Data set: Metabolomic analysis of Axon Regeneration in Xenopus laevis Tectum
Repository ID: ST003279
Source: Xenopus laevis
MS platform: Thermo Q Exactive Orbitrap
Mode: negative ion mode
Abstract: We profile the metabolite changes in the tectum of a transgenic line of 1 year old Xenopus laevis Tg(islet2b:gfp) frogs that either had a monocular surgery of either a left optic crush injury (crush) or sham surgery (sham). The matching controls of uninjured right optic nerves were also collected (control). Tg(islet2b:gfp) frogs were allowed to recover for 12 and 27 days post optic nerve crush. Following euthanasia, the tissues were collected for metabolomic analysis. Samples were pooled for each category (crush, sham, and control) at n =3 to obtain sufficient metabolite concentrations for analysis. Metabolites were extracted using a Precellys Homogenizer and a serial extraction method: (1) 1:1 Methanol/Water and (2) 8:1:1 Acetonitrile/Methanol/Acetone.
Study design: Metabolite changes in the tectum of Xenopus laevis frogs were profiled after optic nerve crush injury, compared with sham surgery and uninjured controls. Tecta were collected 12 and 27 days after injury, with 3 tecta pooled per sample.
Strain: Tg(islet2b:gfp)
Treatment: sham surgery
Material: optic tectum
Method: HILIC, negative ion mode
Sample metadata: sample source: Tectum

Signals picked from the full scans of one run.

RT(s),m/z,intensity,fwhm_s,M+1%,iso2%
847,153.8678,6.4e3,6,-,-
847,437.6878,6.2e3,10,-,-
847,231.9317,5.7e3,12,-,-
847,169.8733,5.3e3,19,-,-
847,155.8649,4.8e3,6,-,-
847,258.8192,4.8e3,7,-,-
847,173.0845,4.8e3,14,-,-
847,256.8221,4.6e3,6,-,-
847,138.8592,4.4e3,10,-,-
847,467.7160,3.7e3,8,-,-
848,132.8669,1.1e5,6,-,-
848,160.8413,1.0e5,7,-,-
848,134.8642,6.7e4,6,-,-
848,84.9500,3.5e4,4,-,-
848,136.8622,2.7e4,6,-,-
848,128.9586,2.3e4,3,-,-
848,164.8388,2.3e4,6,-,-
848,119.0340,2.1e4,6,-,-
848,421.2274,1.9e4,6,25,-
848,127.0003,1.7e4,3,-,-
848,223.8493,1.4e4,6,-,-
848,439.6848,1.3e4,6,-,-
848,248.9607,1.3e4,6,-,-
848,148.0066,1.2e4,6,-,-
848,129.9749,1.1e4,6,-,-
848,119.9460,1.0e4,6,-,-
848,146.9651,7.1e3,12,-,-
848,155.8734,6.9e3,6,-,-
848,142.9090,6.8e3,6,-,-
848,118.9297,5.8e3,8,-,-
848,280.0704,5.7e3,7,-,-
848,194.9883,5.5e3,6,-,-
848,262.9765,4.9e3,7,-,-
848,125.8981,4.7e3,8,-,-
848,170.9436,4.6e3,6,-,-
848,325.1848,4.6e3,7,-,-
848,121.9430,4.5e3,9,-,-
848,238.9317,4.5e3,6,-,-
848,108.9009,4.3e3,6,-,-
848,253.8271,4.3e3,10,-,-
848,316.9482,4.3e3,6,-,-
848,330.9642,4.1e3,10,-,-
848,196.9466,4.1e3,6,-,-
848,137.0083,4.0e3,8,-,-
848,264.9348,3.9e3,9,-,-
848,181.8368,3.7e3,14,-,-
850,80.9736,1.5e5,5,-,-
850,105.0182,6.4e4,6,-,-
850,82.9707,5.4e4,7,-,-
850,92.9268,1.6e4,6,-,-
850,94.9239,1.0e4,6,-,-
850,94.9893,6.9e3,4,-,-
850,136.8908,3.9e3,7,-,-
851,188.8971,1.5e4,16,-,-
854,134.8937,1.7e4,8,-,-
856,105.0182,9.5e4,4,-,-
856,82.9707,6.3e4,3,-,-
856,193.8152,3.4e4,5,-,-
856,219.8552,2.4e4,5,-,-
856,221.8523,2.1e4,4,-,-
856,94.9894,1.4e4,4,-,-
856,102.9557,1.3e4,4,-,-
862,105.0182,1.0e5,4,-,-
862,84.9500,8.8e4,4,-,-
862,82.9707,7.4e4,4,-,-
862,162.8383,3.5e4,6,-,-
862,92.9268,2.1e4,4,-,-
862,94.9239,1.5e4,4,-,-
862,94.9894,1.4e4,4,-,-
862,107.9927,1.4e4,4,-,-
862,140.9118,8.3e3,10,-,-
862,136.8908,6.2e3,12,-,-
862,96.9864,5.1e3,5,-,-
862,88.0028,4.7e3,14,-,-
863,80.9736,7.7e4,4,-,-
864,193.8152,4.2e4,5,-,-
864,188.8970,1.5e4,7,-,-
864,190.8941,7.9e3,10,-,-
864,197.8025,4.5e3,6,-,-
865,132.8669,8.2e4,6,-,-
865,134.8639,5.1e4,5,-,-
865,160.8412,3.9e4,12,-,-
865,134.8650,3.2e4,5,-,-
865,144.9226,9.6e3,5,-,-
865,127.0003,8.6e3,6,-,-
865,136.8610,7.5e3,4,-,-
865,116.9275,7.3e3,5,-,-
865,138.8592,4.4e3,4,-,-
869,82.9707,7.5e4,6,-,-
869,84.9499,6.8e4,4,-,-
869,92.0058,2.7e4,5,-,-
869,93.0067,1.0e4,4,-,-
870,201.8017,1.3e5,5,3,8
870,256.0497,9.7e4,6,10,30
870,105.0182,8.0e4,6,-,-
870,210.0614,7.8e4,6,-,-
870,193.8151,6.5e4,3,-,-
870,255.8223,6.0e4,4,-,-
870,257.8194,5.7e4,5,-,-
870,134.8639,5.1e4,5,-,-
